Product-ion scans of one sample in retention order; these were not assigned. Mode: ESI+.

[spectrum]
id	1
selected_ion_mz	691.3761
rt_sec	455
mz[691.3663]=100
mz[571.4196]=24
mz[365.1340]=19
mz[689.4870]=10
mz[590.4310]=6
mz[680.9784]=5
mz[572.4176]=5
mz[195.0545]=4
mz[683.9587]=4
mz[177.1106]=4
mz[366.1359]=4
mz[133.0860]=4
mz[589.4204]=3
mz[239.0842]=3
mz[681.9922]=3
mz[573.4177]=3
mz[344.7660]=3
mz[337.1053]=3
mz[479.3369]=3
mz[591.4447]=3
mz[681.4742]=3
mz[309.1314]=3
mz[687.5424]=3
mz[688.5477]=3
mz[322.2374]=3
mz[243.1172]=3
mz[347.2519]=2
mz[612.4561]=2
mz[221.1407]=2
mz[174.0844]=2
mz[313.3083]=2
mz[265.1675]=2
mz[688.3561]=2
mz[265.1082]=2
mz[682.4898]=2
mz[568.8530]=2

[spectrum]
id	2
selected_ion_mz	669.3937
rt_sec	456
mz[589.4297]=100
mz[590.4281]=35
mz[283.2622]=21
mz[591.4438]=17
mz[221.1383]=14
mz[667.4747]=13
mz[133.0893]=7
mz[325.1938]=7
mz[585.4840]=7
mz[661.4518]=7
mz[661.9370]=6
mz[102.0671]=6
mz[584.4632]=6
mz[654.4802]=6
mz[309.1974]=6
mz[592.4543]=6
mz[177.1131]=6
mz[363.7965]=5
mz[276.1527]=5
mz[254.1310]=5
mz[326.7541]=5
mz[281.1781]=4
mz[322.7444]=4
mz[586.5904]=4
mz[243.1546]=4
mz[255.2639]=4
mz[284.2635]=4
mz[310.1212]=4
mz[318.2059]=4
mz[351.2946]=4
mz[401.2587]=4
mz[568.4803]=4
mz[606.4869]=4
mz[441.2713]=4
mz[536.3536]=4
mz[546.8533]=4

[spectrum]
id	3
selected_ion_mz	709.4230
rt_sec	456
mz[709.4136]=100
mz[365.1360]=59
mz[628.4992]=19
mz[633.4575]=15
mz[366.1393]=11
mz[629.4985]=11
mz[634.4584]=6
mz[611.4690]=5
mz[707.3481]=4
mz[630.5079]=4
mz[367.1411]=3
mz[612.4659]=3
mz[337.1148]=3
mz[702.9724]=3
mz[559.3936]=3
mz[309.8306]=3
mz[368.1969]=3
mz[477.9936]=3
mz[694.1868]=3
mz[199.1332]=3
mz[502.8266]=3
mz[571.3189]=3
mz[342.8856]=2
mz[133.0786]=2
mz[177.1107]=2
mz[307.1833]=2
mz[395.2510]=2
mz[558.8123]=2
mz[590.1160]=2
mz[154.1013]=2
mz[173.0810]=2
mz[228.1359]=2
mz[299.2682]=2
mz[445.9283]=2
mz[526.6262]=2
mz[629.4260]=2

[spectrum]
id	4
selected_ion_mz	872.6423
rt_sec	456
mz[309.2778]=100
mz[310.2812]=25
mz[855.6019]=21
mz[857.6203]=9
mz[133.0874]=8
mz[616.4907]=5
mz[169.0139]=5
mz[856.6125]=5
mz[365.1394]=5
mz[121.1006]=4
mz[127.0784]=4
mz[247.2146]=4
mz[347.2737]=4
mz[404.2915]=4
mz[441.2504]=4
mz[612.2592]=4
mz[735.3945]=4
mz[841.4362]=4
mz[109.1049]=4
mz[137.1278]=4
mz[205.1062]=4
mz[529.3978]=4
mz[787.2042]=4
mz[98.1087]=4
mz[107.0831]=4
mz[353.3062]=4
mz[382.1033]=4
mz[868.4472]=4
mz[301.1044]=4
mz[514.2924]=4
mz[577.3182]=4
mz[629.4210]=4
mz[636.3893]=4
mz[111.1247]=3
mz[119.0806]=3
mz[125.0957]=3

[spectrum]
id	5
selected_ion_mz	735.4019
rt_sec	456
mz[735.3932]=100
mz[615.4454]=22
mz[634.4565]=11
mz[633.4462]=10
mz[635.4593]=8
mz[435.3026]=6
mz[239.0866]=5
mz[616.4413]=5
mz[309.1240]=5
mz[331.1683]=4
mz[655.5089]=4
mz[283.1098]=4
mz[398.2531]=3
mz[656.5151]=3
mz[713.7009]=3
mz[733.5349]=3
mz[199.1304]=3
mz[243.1236]=3
mz[256.2242]=3
mz[282.1024]=3
mz[568.0584]=3
mz[195.0604]=3
mz[391.2731]=3
mz[287.1563]=3
mz[731.3492]=3
mz[733.4211]=3
mz[265.0906]=3
mz[320.8717]=3
mz[502.3853]=3
mz[513.3413]=3
mz[379.3293]=3
mz[431.3325]=3
mz[185.1287]=3
mz[288.1493]=3
mz[499.3859]=3
mz[633.5083]=3

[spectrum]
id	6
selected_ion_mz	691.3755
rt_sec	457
mz[571.4202]=100
mz[365.1412]=67
mz[572.4193]=36
mz[337.1031]=27
mz[327.1388]=21
mz[366.1365]=21
mz[454.3217]=19
mz[239.0833]=19
mz[285.2740]=18
mz[689.5408]=18
mz[283.1101]=16
mz[309.1294]=16
mz[627.8755]=16
mz[688.4120]=15
mz[265.1021]=15
mz[423.2600]=15
mz[573.4263]=15
mz[319.7827]=14
mz[591.4340]=14
mz[687.5391]=14
mz[218.1181]=14
mz[670.4147]=14
mz[142.9441]=13
mz[681.9714]=13
mz[688.1490]=13
mz[98.0673]=13
mz[303.6770]=13
mz[590.4285]=13
mz[165.0436]=12
mz[356.3664]=12
mz[497.3286]=12
mz[243.1577]=12
mz[245.1524]=12
mz[287.1511]=12
mz[344.2862]=12
mz[685.8090]=12

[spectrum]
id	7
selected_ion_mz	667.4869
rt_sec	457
mz[589.4282]=100
mz[584.4722]=49
mz[590.4262]=40
mz[585.4761]=33
mz[337.1073]=28
mz[133.0832]=28
mz[177.1136]=19
mz[586.4728]=17
mz[665.4028]=16
mz[146.0970]=15
mz[144.0732]=14
mz[155.0976]=14
mz[658.9693]=14
mz[253.1588]=13
mz[325.1974]=13
mz[617.0410]=13
mz[153.1598]=12
mz[243.1453]=12
mz[398.1301]=12
mz[552.4473]=12
mz[659.4775]=12
mz[96.0906]=12
mz[142.9417]=12
mz[249.1128]=12
mz[331.1611]=12
mz[338.1122]=12
mz[347.2545]=12
mz[371.2862]=12
mz[450.3143]=12
mz[587.5022]=12
mz[660.4767]=12
mz[107.0872]=11
mz[428.3396]=11
mz[587.3275]=11
mz[664.7177]=11
mz[368.3533]=11

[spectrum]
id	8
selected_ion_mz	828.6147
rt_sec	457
mz[828.6027]=100
mz[309.2774]=66
mz[310.2810]=15
mz[811.5715]=10
mz[825.9728]=9
mz[337.1031]=6
mz[115.1141]=5
mz[221.1407]=5
mz[177.1109]=4
mz[231.1913]=4
mz[824.4509]=4
mz[456.3512]=4
mz[594.4467]=4
mz[133.0854]=4
mz[335.2842]=4
mz[812.5766]=3
mz[159.1351]=3
mz[441.3671]=3
mz[311.2899]=3
mz[109.1014]=3
mz[247.8942]=3
mz[573.1926]=3
mz[117.0884]=3
mz[121.1005]=3
mz[175.0958]=3
mz[345.1498]=3
mz[440.3818]=3
mz[485.3640]=3
mz[273.2623]=3
mz[328.0887]=3
mz[825.4740]=3
mz[105.0659]=3
mz[148.0719]=3
mz[310.2435]=3
mz[387.0319]=3
mz[457.2309]=3

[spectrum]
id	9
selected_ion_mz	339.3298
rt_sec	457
mz[337.1043]=100
mz[257.2448]=10
mz[279.2319]=8
mz[258.2468]=8
mz[233.2267]=8
mz[303.3036]=7
mz[314.2090]=6
mz[121.0998]=6
mz[205.1973]=6
mz[295.1927]=6
mz[313.2037]=5
mz[153.1278]=4
mz[163.1448]=4
mz[294.7208]=4
mz[97.9669]=4
mz[163.0784]=4
mz[336.0638]=4
mz[163.1107]=4
mz[305.3084]=4
mz[319.6972]=4
mz[139.0788]=3
mz[192.1828]=3
mz[221.2331]=3
mz[240.2579]=3
mz[275.2710]=3
mz[323.2588]=3
mz[105.0292]=3
mz[113.1270]=3
mz[135.1140]=3
mz[151.0972]=3
mz[164.0716]=3
mz[337.2288]=3
mz[125.0934]=3
mz[247.2395]=3
mz[281.9820]=3
mz[132.9914]=3

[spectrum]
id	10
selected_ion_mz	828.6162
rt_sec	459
mz[309.2782]=100
mz[825.9802]=45
mz[173.1524]=41
mz[289.2320]=34
mz[485.2437]=20
mz[333.2423]=19
mz[812.5809]=16
mz[161.1330]=16
mz[310.2852]=15
mz[419.2487]=15
mz[825.4572]=15
mz[441.2233]=14
mz[328.2760]=13
mz[442.2255]=13
mz[824.4506]=13
mz[825.5687]=13
mz[134.0943]=13
mz[240.1222]=13
mz[95.0854]=13
mz[144.0969]=13
mz[272.9402]=13
mz[575.3129]=13
mz[696.7400]=13
mz[178.1665]=12
mz[187.1496]=12
mz[826.5896]=12
mz[116.1136]=11
mz[243.9053]=11
mz[635.4862]=11
mz[815.5951]=11
mz[117.0905]=11
mz[135.0701]=11
mz[176.1419]=11
mz[265.2426]=11
mz[333.1830]=11
mz[337.2349]=11

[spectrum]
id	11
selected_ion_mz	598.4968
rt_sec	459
mz[581.4611]=100
mz[582.4670]=36
mz[177.1104]=22
mz[371.2240]=21
mz[221.1384]=19
mz[301.2127]=19
mz[480.8025]=18
mz[593.4294]=16
mz[595.4265]=16
mz[309.1898]=16
mz[239.2405]=14
mz[473.2967]=14
mz[537.4365]=14
mz[592.9218]=14
mz[295.6889]=13
mz[265.1690]=12
mz[237.1611]=12
mz[324.2820]=11
mz[157.1048]=11
mz[281.2545]=11
mz[167.0856]=10
mz[137.1309]=10
mz[149.0704]=10
mz[199.1246]=10
mz[211.2339]=10
mz[235.1627]=10
mz[239.1496]=10
mz[301.3147]=10
mz[181.0846]=10
mz[230.1524]=10
mz[279.2706]=10
mz[97.0636]=9
mz[171.1245]=9
mz[299.3033]=9
mz[471.3132]=9
mz[141.1146]=9

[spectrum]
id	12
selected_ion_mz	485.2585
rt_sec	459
mz[485.2516]=100
mz[441.2261]=18
mz[442.2267]=12
mz[142.9404]=6
mz[483.3066]=6
mz[443.2181]=4
mz[195.1241]=4
mz[482.3688]=3
mz[141.1131]=3
mz[406.3608]=3
mz[443.3100]=3
mz[441.3211]=3
mz[453.3371]=3
mz[469.3442]=3
mz[405.2953]=3
mz[444.2317]=2
mz[107.0851]=2
mz[93.0681]=2
mz[144.0969]=2
mz[157.0849]=2
mz[455.3322]=2
mz[95.0893]=2
mz[144.9359]=2
mz[285.1764]=2
mz[408.2911]=2
mz[278.1917]=2
mz[325.2818]=2
mz[432.3445]=2
mz[435.2144]=2
mz[467.3097]=2
mz[178.1346]=2
mz[196.1253]=2
mz[313.2619]=2
mz[429.4593]=2
mz[441.3545]=2
mz[96.0827]=2

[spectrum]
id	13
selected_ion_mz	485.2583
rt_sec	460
mz[485.2525]=100
mz[441.2255]=24
mz[442.2312]=13
mz[443.2303]=7
mz[439.3101]=5
mz[483.3116]=3
mz[483.4759]=3
mz[142.9371]=3
mz[172.8639]=3
mz[314.8027]=3
mz[466.3776]=3
mz[251.2356]=2
mz[161.0674]=2
mz[173.1202]=2
mz[445.1516]=2
mz[482.3753]=2
mz[189.1598]=2
mz[195.1212]=2
mz[228.1418]=2
mz[229.1911]=2
mz[453.3269]=2
mz[479.1374]=2
mz[209.1928]=2
mz[347.2513]=2
mz[481.8135]=2
mz[105.0741]=2
mz[122.1091]=2
mz[198.8610]=2
mz[279.1876]=2
mz[285.1395]=2
mz[423.3334]=2
mz[463.1300]=2
mz[149.1360]=2
mz[217.1910]=2
mz[265.9685]=2
mz[339.2499]=2

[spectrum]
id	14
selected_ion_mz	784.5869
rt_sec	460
mz[784.5821]=100
mz[441.2242]=68
mz[309.2795]=57
mz[768.5425]=18
mz[109.1028]=16
mz[442.2296]=14
mz[767.5546]=12
mz[310.2836]=12
mz[87.8696]=11
mz[155.0728]=10
mz[316.0281]=10
mz[228.1988]=9
mz[541.4724]=9
mz[112.0741]=9
mz[199.0882]=9
mz[326.2078]=9
mz[350.2479]=9
mz[353.1715]=9
mz[422.2949]=9
mz[485.3797]=9
mz[177.1118]=8
mz[482.2850]=8
mz[121.1290]=8
mz[151.0752]=8
mz[311.2110]=8
mz[361.2635]=8
mz[404.2913]=8
mz[105.0700]=8
mz[224.0040]=8
mz[329.2387]=8
mz[421.2460]=8
mz[571.0857]=8
mz[247.1363]=7
mz[325.2532]=7
mz[369.2734]=7
mz[413.3654]=7

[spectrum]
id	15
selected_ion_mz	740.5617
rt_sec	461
mz[740.5512]=100
mz[309.2776]=96
mz[723.5281]=30
mz[310.2855]=15
mz[724.5409]=12
mz[177.1103]=8
mz[435.2061]=8
mz[738.4364]=7
mz[725.5250]=6
mz[165.1227]=6
mz[133.0860]=6
mz[137.1021]=6
mz[144.0755]=5
mz[109.1032]=5
mz[279.2408]=5
mz[737.9502]=5
mz[96.0886]=5
mz[337.1123]=5
mz[729.3876]=5
mz[97.1048]=4
mz[173.1539]=4
mz[208.2133]=4
mz[266.1697]=4
mz[376.1217]=4
mz[93.0662]=4
mz[232.1326]=4
mz[293.2842]=4
mz[603.9039]=4
mz[232.2053]=4
mz[249.9797]=4
mz[263.0871]=4
mz[291.2222]=4
mz[531.4786]=4
mz[109.0613]=4
mz[171.1090]=4
mz[227.1938]=4

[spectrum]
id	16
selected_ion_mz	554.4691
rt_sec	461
mz[537.4372]=100
mz[554.4612]=85
mz[327.2004]=29
mz[538.4352]=25
mz[343.3165]=17
mz[299.2943]=15
mz[269.2964]=11
mz[177.1107]=11
mz[211.2426]=11
mz[221.1493]=10
mz[538.5062]=10
mz[371.1017]=9
mz[537.0214]=9
mz[223.0654]=9
mz[78.9490]=9
mz[209.2303]=9
mz[265.1618]=9
mz[141.1137]=8
mz[289.2439]=8
mz[211.1357]=8
mz[217.1559]=8
mz[526.8771]=8
mz[357.0798]=8
mz[471.3610]=8
mz[527.9731]=8
mz[133.0883]=7
mz[181.1971]=7
mz[249.9294]=7
mz[328.2113]=7
mz[339.2845]=7
mz[450.3958]=7
mz[548.8963]=7
mz[299.0755]=7
mz[552.3199]=7
mz[181.1248]=7
mz[243.0584]=7

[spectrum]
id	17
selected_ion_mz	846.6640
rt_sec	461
mz[419.2443]=100
mz[173.1542]=95
mz[829.6300]=91
mz[311.2131]=86
mz[843.5909]=81
mz[168.1115]=79
mz[808.0127]=79
mz[807.9782]=77
mz[373.2734]=72
mz[231.1973]=70
mz[339.2882]=65
mz[692.9037]=65
mz[843.4445]=60
mz[117.0884]=58
mz[233.1761]=58
mz[269.1756]=58
mz[249.2038]=56
mz[389.2336]=56
mz[505.3388]=56
mz[151.1119]=53
mz[291.2191]=53
mz[686.5067]=53
mz[715.5452]=53
mz[115.1088]=51
mz[193.1212]=51
mz[275.2084]=51
mz[405.3212]=51
mz[556.2956]=51
mz[844.1722]=51
mz[132.0598]=49
mz[254.9907]=49
mz[283.2725]=49
mz[436.2648]=49
mz[441.2427]=49
mz[472.9337]=49
mz[531.3483]=49

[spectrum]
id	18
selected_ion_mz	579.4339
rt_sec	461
mz[570.9112]=100
mz[571.4180]=66
mz[573.3916]=57
mz[133.0881]=50
mz[358.3434]=39
mz[153.1327]=31
mz[408.3034]=31
mz[577.4095]=31
mz[353.7174]=28
mz[458.7885]=28
mz[524.2969]=28
mz[537.3670]=28
mz[239.1712]=27
mz[312.9885]=27
mz[327.1844]=27
mz[566.8978]=27
mz[573.8681]=27
mz[310.2752]=26
mz[117.0927]=24
mz[287.1510]=24
mz[333.1969]=24
mz[335.2224]=24
mz[386.3100]=24
mz[535.3454]=24
mz[563.9001]=24
mz[131.0745]=23
mz[233.1152]=23
mz[267.1870]=23
mz[459.2807]=23
mz[543.3852]=23
mz[173.0784]=22
mz[373.2657]=22
mz[417.7147]=22

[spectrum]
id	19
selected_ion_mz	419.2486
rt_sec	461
mz[339.2863]=100
mz[340.2888]=15
mz[195.1207]=14
mz[149.0195]=9
mz[337.2241]=6
mz[412.2101]=6
mz[189.1298]=6
mz[278.1520]=6
mz[291.2527]=6
mz[344.0869]=6
mz[380.3096]=6
mz[109.0956]=5
mz[171.1375]=5
mz[331.2297]=5
mz[417.1873]=5
mz[121.0633]=5
mz[175.1301]=5
mz[245.2208]=5
mz[281.2180]=5
mz[282.1458]=5
mz[333.2267]=5
mz[339.2074]=5
mz[417.3350]=5
mz[381.2103]=4
mz[385.3210]=4
mz[403.3224]=4
mz[405.3586]=4
mz[399.3271]=4

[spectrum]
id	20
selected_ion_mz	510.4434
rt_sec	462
mz[493.4102]=100
mz[510.4360]=39
mz[494.4128]=33
mz[283.1760]=27
mz[133.0844]=23
mz[177.1147]=15
mz[299.2948]=15
mz[495.4161]=10
mz[343.3151]=8
mz[211.2427]=8
mz[134.0912]=6
mz[405.3607]=6
mz[284.1808]=6
mz[300.2925]=6
mz[449.3849]=6
mz[151.0997]=5
mz[485.8176]=5
mz[221.1384]=5
mz[127.1421]=5
mz[117.0906]=4
mz[490.3404]=4
mz[507.3404]=4
mz[255.2658]=4
mz[371.2498]=4
mz[141.1649]=4
mz[449.7913]=4
mz[177.1701]=3
mz[318.1137]=3
mz[406.2610]=3
mz[409.3408]=3
mz[441.2219]=3
mz[443.3288]=3
mz[120.0918]=3
mz[176.1051]=3
mz[203.1829]=3
mz[466.3839]=3

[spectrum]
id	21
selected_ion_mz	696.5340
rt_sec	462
mz[309.2789]=100
mz[696.5273]=81
mz[310.2839]=27
mz[679.4982]=24
mz[133.0885]=12
mz[680.5024]=9
mz[353.3137]=7
mz[308.7983]=6
mz[261.1344]=6
mz[287.2791]=6
mz[292.1595]=6
mz[339.6788]=6
mz[254.1500]=6
mz[373.7155]=6
mz[415.3165]=6
mz[149.0997]=6
mz[211.2196]=6
mz[434.2240]=6
mz[439.2770]=6
mz[489.9090]=6
mz[127.1143]=5
mz[307.2774]=5
mz[309.1888]=5
mz[123.1176]=5
mz[173.0863]=5
mz[175.0907]=5
mz[199.1276]=5
mz[241.9902]=5
mz[685.6476]=5
mz[233.1729]=5
mz[251.1412]=5
mz[420.7520]=5
mz[100.9912]=5
mz[226.9541]=5
mz[271.2480]=5
mz[303.2059]=5

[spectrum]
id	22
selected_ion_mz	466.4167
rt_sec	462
mz[449.3822]=100
mz[239.1487]=47
mz[450.3850]=40
mz[133.0865]=15
mz[177.1138]=10
mz[141.1643]=10
mz[451.3916]=8
mz[466.4183]=8
mz[240.1484]=8
mz[221.1418]=7
mz[299.2949]=6
mz[361.3305]=5
mz[300.2967]=5
mz[340.2030]=5
mz[343.3325]=5
mz[105.0721]=4
mz[249.1819]=4
mz[178.1121]=4
mz[321.2637]=4
mz[119.0872]=4
mz[195.1215]=4
mz[384.3194]=4
mz[97.0637]=4
mz[163.0799]=4
mz[307.1868]=4
mz[354.1701]=4
mz[423.3664]=4
mz[155.1695]=4
mz[222.1362]=4
mz[241.1588]=4
mz[275.1590]=4
mz[287.1578]=4
mz[147.1251]=3
mz[211.1271]=3
mz[216.1609]=3
mz[266.2736]=3

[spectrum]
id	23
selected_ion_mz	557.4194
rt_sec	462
mz[557.4139]=100
mz[371.0969]=25
mz[133.0849]=20
mz[548.9009]=20
mz[551.3845]=17
mz[177.1145]=17
mz[373.1034]=16
mz[549.4061]=15
mz[372.1024]=14
mz[554.4553]=10
mz[355.0654]=9
mz[540.3767]=9
mz[281.0507]=8
mz[555.4656]=8
mz[223.0627]=8
mz[286.0154]=8
mz[549.8990]=7
mz[554.2950]=7
mz[555.3954]=7
mz[503.1076]=7
mz[266.9970]=7
mz[299.0611]=7
mz[102.0683]=6
mz[552.3791]=6
mz[356.0676]=6
mz[157.1174]=6
mz[143.1011]=6
mz[261.1299]=6
mz[199.1262]=5
mz[255.2321]=5
mz[551.7606]=5
mz[551.8868]=5
mz[146.0874]=5
mz[243.1546]=5
mz[523.4393]=5
mz[89.0572]=5

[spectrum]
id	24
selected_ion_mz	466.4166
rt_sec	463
mz[449.3832]=100
mz[239.1494]=28
mz[450.3870]=28
mz[133.0867]=24
mz[466.4111]=12
mz[177.1106]=11
mz[299.2939]=9
mz[451.3791]=7
mz[343.3209]=6
mz[221.1398]=5
mz[240.1492]=5
mz[255.2685]=4
mz[315.2827]=4
mz[383.3155]=4
mz[463.3415]=3
mz[211.2357]=3
mz[206.1925]=3
mz[310.1910]=3
mz[422.3439]=3
mz[149.0607]=3
mz[423.3466]=3
mz[134.0864]=3
mz[142.1677]=3
mz[195.1212]=3
mz[212.2466]=3
mz[153.1622]=2
mz[337.1729]=2
mz[400.2752]=2
mz[406.3658]=2
mz[127.1496]=2
mz[299.0926]=2
mz[423.2244]=2
mz[139.9878]=2
mz[155.1075]=2
mz[229.1490]=2
mz[235.1658]=2

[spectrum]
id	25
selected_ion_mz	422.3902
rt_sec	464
mz[405.3570]=100
mz[195.1226]=39
mz[406.3605]=26
mz[133.0854]=21
mz[177.1119]=16
mz[407.3624]=6
mz[107.0701]=5
mz[299.2933]=5
mz[196.1238]=4
mz[211.2433]=3
mz[127.1480]=3
mz[151.0976]=3
mz[178.1098]=3
mz[381.2049]=3
mz[403.3201]=3
mz[155.1770]=3
mz[361.3334]=3
mz[377.3263]=2
mz[255.2858]=2
mz[300.3041]=2
mz[330.3326]=2
mz[369.2350]=2
mz[380.9494]=2
mz[408.3620]=2

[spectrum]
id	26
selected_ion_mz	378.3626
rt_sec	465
mz[151.0963]=100
mz[361.3298]=71
mz[133.0855]=39
mz[339.1837]=31
mz[211.2425]=25
mz[357.1924]=21
mz[140.9989]=16
mz[152.1034]=15
mz[152.9961]=15
mz[340.1859]=15
mz[141.1658]=14
mz[217.1997]=13
mz[362.3358]=13
mz[119.0523]=11
mz[189.0035]=11
mz[130.9979]=10
mz[179.1041]=10
mz[107.0738]=9
mz[363.3465]=9
mz[223.0972]=9
mz[143.0001]=9
mz[198.9983]=9
mz[156.0846]=8
mz[227.0639]=8
mz[245.0711]=8
mz[253.0795]=8
mz[299.2885]=8
mz[361.2587]=8
mz[121.1005]=8
mz[189.1105]=8
mz[239.2295]=8
mz[335.0984]=8
mz[338.1576]=8
mz[185.0138]=7
mz[196.1308]=7
mz[299.1338]=7

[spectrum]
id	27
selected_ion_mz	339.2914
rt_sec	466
mz[337.1053]=100
mz[321.2117]=7
mz[228.0636]=4
mz[213.0421]=4
mz[337.2421]=4
mz[128.9839]=4
mz[106.0731]=4
mz[200.0066]=4
mz[336.9683]=4
mz[190.9965]=3
mz[249.2225]=3
mz[258.0893]=3
mz[337.2787]=3
mz[268.7646]=3
mz[317.1389]=3
mz[215.1299]=3
mz[322.2156]=3
mz[121.1026]=3
mz[145.0149]=3
mz[152.9727]=3
mz[297.1322]=3
mz[305.2414]=3
mz[337.1764]=3
mz[163.0812]=3
mz[189.0153]=3

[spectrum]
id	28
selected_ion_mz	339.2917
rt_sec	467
mz[337.1041]=100
mz[163.0765]=9
mz[337.2693]=5
mz[321.2076]=4
mz[170.9945]=4
mz[335.1460]=3
mz[128.9795]=3
mz[260.2438]=3
mz[97.9669]=3
mz[157.9684]=3
mz[251.2325]=3
mz[321.2956]=3

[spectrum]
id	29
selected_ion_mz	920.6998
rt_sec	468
mz[920.6874]=100
mz[789.9907]=78
mz[677.9776]=60
mz[565.9634]=37
mz[321.9307]=24
mz[453.9493]=19
mz[247.9340]=19
mz[229.9199]=15
mz[341.9340]=15
mz[250.9110]=14
mz[523.9525]=12
mz[545.9529]=12
mz[769.9731]=11
mz[175.9888]=11
mz[433.9464]=11
mz[657.9722]=10
mz[319.9321]=10
mz[678.9766]=9
mz[185.9488]=8
mz[451.9513]=8
mz[454.9351]=8
mz[655.9771]=8
mz[431.9479]=8
mz[236.9622]=7
mz[339.9313]=7
mz[675.9872]=7
mz[320.9224]=7
mz[790.9892]=7
mz[903.6539]=7
mz[328.9682]=6
mz[473.9534]=6
mz[543.9637]=6
mz[111.9773]=6
mz[566.9502]=6
mz[442.0024]=6
mz[256.9698]=5

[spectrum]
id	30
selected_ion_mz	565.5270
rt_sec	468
mz[265.2520]=100
mz[283.2621]=39
mz[199.1674]=16
mz[266.2549]=13
mz[309.2775]=13
mz[221.1385]=12
mz[267.2587]=12
mz[135.1141]=11
mz[547.5146]=10
mz[266.1438]=10
mz[121.0997]=9
mz[367.0987]=9
mz[109.0994]=9
mz[185.1563]=9
mz[529.4979]=8
mz[283.1219]=8
mz[428.3353]=8
mz[533.4149]=8
mz[167.1435]=8
mz[301.1354]=8
mz[247.2377]=7
mz[547.3368]=7
mz[152.9999]=7
mz[325.2712]=7
mz[427.3441]=7
mz[548.5114]=7
mz[143.1024]=7
mz[150.1333]=7
mz[227.1908]=7
mz[267.1503]=7
mz[296.1906]=7
mz[298.1684]=7
mz[157.1149]=6
mz[193.1184]=6
mz[197.1962]=6
mz[207.1328]=6

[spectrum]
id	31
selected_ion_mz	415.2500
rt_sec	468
mz[415.2448]=100
mz[253.1840]=9
mz[413.2814]=8
mz[110.0707]=8
mz[133.0304]=8
mz[289.1931]=7
mz[352.2997]=7
mz[375.3161]=7
mz[271.2675]=7
mz[337.1693]=7
mz[382.3310]=7
mz[196.1003]=7
mz[281.1713]=6
mz[317.2949]=6
mz[105.0741]=6
mz[147.0623]=6
mz[174.9880]=6
mz[243.1731]=6
mz[271.2217]=6
mz[377.3258]=6
mz[413.3759]=6
mz[413.3234]=6
mz[309.2794]=5

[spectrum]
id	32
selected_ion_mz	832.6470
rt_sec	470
mz[815.6057]=100
mz[177.1084]=46
mz[816.6147]=35
mz[117.0877]=31
mz[366.1391]=23
mz[830.5607]=19
mz[428.6685]=18
mz[175.1510]=17
mz[161.9189]=17
mz[176.1023]=16
mz[433.2421]=15
mz[504.0219]=15
mz[213.0352]=15
mz[225.2616]=15
mz[285.1831]=15
mz[373.2137]=15
mz[416.2690]=15
mz[203.1827]=14
mz[205.1374]=14
mz[409.3300]=14
mz[724.2410]=14
mz[817.6026]=14
mz[222.0975]=13
mz[265.1519]=13
mz[280.1519]=13
mz[357.3463]=13
mz[381.2562]=13
mz[520.3975]=13
mz[521.3317]=13
mz[616.7738]=13
mz[181.0873]=13
mz[219.1176]=13
mz[307.1029]=13
mz[358.3432]=13
mz[393.2647]=13
mz[522.3180]=13

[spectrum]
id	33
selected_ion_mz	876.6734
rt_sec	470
mz[876.6619]=100
mz[859.6360]=7
mz[321.2199]=5
mz[115.1109]=4
mz[219.0911]=4
mz[333.1721]=4
mz[815.6121]=4
mz[467.3330]=4
mz[874.5337]=4
mz[436.9667]=4
mz[93.0700]=4
mz[133.0842]=4
mz[151.1094]=4
mz[217.0269]=4
mz[254.9334]=4
mz[309.1972]=4
mz[395.3772]=4
mz[697.4960]=4
mz[305.0122]=3
mz[510.3628]=3
mz[254.0896]=3
mz[339.2126]=3
mz[366.0174]=3
mz[617.4011]=3
mz[635.4010]=3
mz[177.1059]=3
mz[353.2119]=3
mz[421.2217]=3
mz[529.2755]=3
mz[860.6266]=3
mz[873.4710]=2

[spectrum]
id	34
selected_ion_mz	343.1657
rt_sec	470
mz[163.0751]=100
mz[105.0330]=50
mz[164.0784]=16
mz[263.2676]=10
mz[331.2260]=9
mz[205.1944]=8
mz[265.2491]=8
mz[292.2137]=8
mz[158.9495]=7
mz[251.1630]=7
mz[77.0768]=7
mz[106.0342]=7
mz[181.1515]=7
mz[209.1611]=7
mz[299.2493]=7
mz[327.2177]=7
mz[154.9638]=6
mz[233.2517]=6
mz[305.2440]=5
mz[293.2053]=4

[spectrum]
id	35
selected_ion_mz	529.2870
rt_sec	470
mz[527.3345]=100
mz[425.3323]=75
mz[527.3689]=54
mz[317.2806]=52
mz[203.1770]=48
mz[444.3589]=48
mz[520.3411]=48
mz[142.1108]=46
mz[173.1332]=46
mz[181.1568]=46
mz[318.7664]=46
mz[393.0637]=46
mz[525.2669]=46
mz[490.2915]=44
mz[497.2283]=44
mz[311.0285]=42
mz[133.1038]=40
mz[142.9392]=40
mz[160.1174]=40
mz[228.9955]=40
mz[298.1270]=40
mz[328.0779]=40
mz[373.2259]=40
mz[380.8641]=40
mz[386.2537]=40
mz[139.8913]=38
mz[148.1929]=38
mz[193.1239]=38
mz[327.2392]=38
mz[337.2020]=38
mz[368.1699]=38
mz[495.1599]=38
mz[496.3552]=38
mz[114.1040]=37
mz[221.1355]=37
mz[233.1481]=37

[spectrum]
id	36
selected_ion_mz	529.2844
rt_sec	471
mz[529.2766]=100
mz[485.2504]=28
mz[142.9431]=15
mz[487.2365]=13
mz[383.3051]=13
mz[102.9690]=10
mz[155.1050]=10
mz[395.2192]=10
mz[417.7796]=10
mz[526.3732]=10
mz[257.2596]=9
mz[449.3755]=9
mz[251.1978]=9
mz[384.7357]=9
mz[151.1436]=9
mz[161.1229]=9
mz[373.2296]=9
mz[395.7253]=9
mz[479.3551]=9
mz[484.9656]=9
mz[487.2760]=9
mz[310.1385]=8
mz[397.2338]=8
mz[177.1171]=8
mz[205.1090]=8
mz[335.2442]=8
mz[484.8868]=8
mz[509.4112]=8
mz[133.0855]=7
mz[166.0823]=7
mz[220.2198]=7
mz[229.1551]=7
mz[253.1207]=7
mz[259.1223]=7
mz[281.1946]=7
mz[527.1600]=7

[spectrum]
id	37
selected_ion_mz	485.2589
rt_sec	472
mz[485.2522]=100
mz[142.9408]=7
mz[195.1201]=6
mz[482.3566]=5
mz[483.3764]=4
mz[384.3219]=3
mz[188.1084]=3
mz[125.9333]=3
mz[418.8696]=3
mz[271.2692]=3
mz[294.2841]=3
mz[385.3194]=3
mz[466.3536]=3
mz[112.0865]=3
mz[121.0305]=3
mz[453.3469]=3
mz[107.0875]=2
mz[213.1108]=2
mz[381.2796]=2
mz[179.1047]=2
mz[239.2419]=2
mz[254.9684]=2
mz[310.2786]=2
mz[384.2946]=2
mz[406.3823]=2
mz[107.0070]=2
mz[123.0823]=2
mz[141.1099]=2
mz[196.1282]=2
mz[407.3677]=2
mz[445.3000]=2
mz[405.3614]=2
mz[483.3065]=2
mz[445.3763]=1

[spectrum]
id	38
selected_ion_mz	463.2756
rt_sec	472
mz[383.3137]=100
mz[384.3152]=21
mz[425.3396]=4
mz[461.3313]=4
mz[385.3250]=3
mz[185.1476]=2
mz[434.3647]=2
mz[133.1015]=2
mz[275.2678]=2
mz[268.1783]=2
mz[297.2797]=2
mz[117.9636]=2
mz[125.0957]=2
mz[128.0800]=2
mz[233.1789]=2
mz[299.7602]=2
mz[324.9987]=2

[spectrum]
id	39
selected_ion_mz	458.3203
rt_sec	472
mz[361.3310]=100
mz[362.3349]=24
mz[151.0968]=19
mz[363.3413]=7
mz[324.2595]=5
mz[299.2989]=5
mz[323.2548]=5
mz[133.0857]=5
mz[152.1007]=5
mz[458.3247]=4
mz[378.3599]=4
mz[149.0185]=3
mz[135.1225]=3
mz[338.2765]=3
mz[91.8941]=3
mz[109.0987]=3
mz[169.1275]=3
mz[232.2083]=3
mz[389.2652]=3
mz[441.3254]=3
mz[121.0995]=3
mz[189.1325]=3
mz[268.2076]=3
mz[293.3025]=3
mz[121.0655]=3
mz[245.1865]=3
mz[257.2282]=3
mz[111.1163]=2
mz[149.0729]=2
mz[149.0948]=2
mz[318.6564]=2
mz[407.3341]=2
mz[413.1431]=2
mz[455.3094]=2
mz[98.1008]=2
mz[119.0784]=2

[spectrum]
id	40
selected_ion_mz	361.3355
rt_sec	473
mz[163.0759]=100
mz[105.0337]=24
mz[151.0938]=10
mz[164.0791]=8
mz[165.0818]=4
mz[361.3307]=4
mz[139.0625]=3
mz[106.0354]=3
mz[123.0470]=3
mz[330.1594]=3
mz[128.1453]=3
mz[345.2497]=3
mz[243.0925]=2
mz[350.1550]=2
mz[149.1325]=2

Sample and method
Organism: Homo sapiens
Mass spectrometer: maXis
Study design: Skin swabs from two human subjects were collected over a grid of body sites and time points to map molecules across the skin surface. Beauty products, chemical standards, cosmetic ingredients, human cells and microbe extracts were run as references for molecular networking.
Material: skin swab
Dataset: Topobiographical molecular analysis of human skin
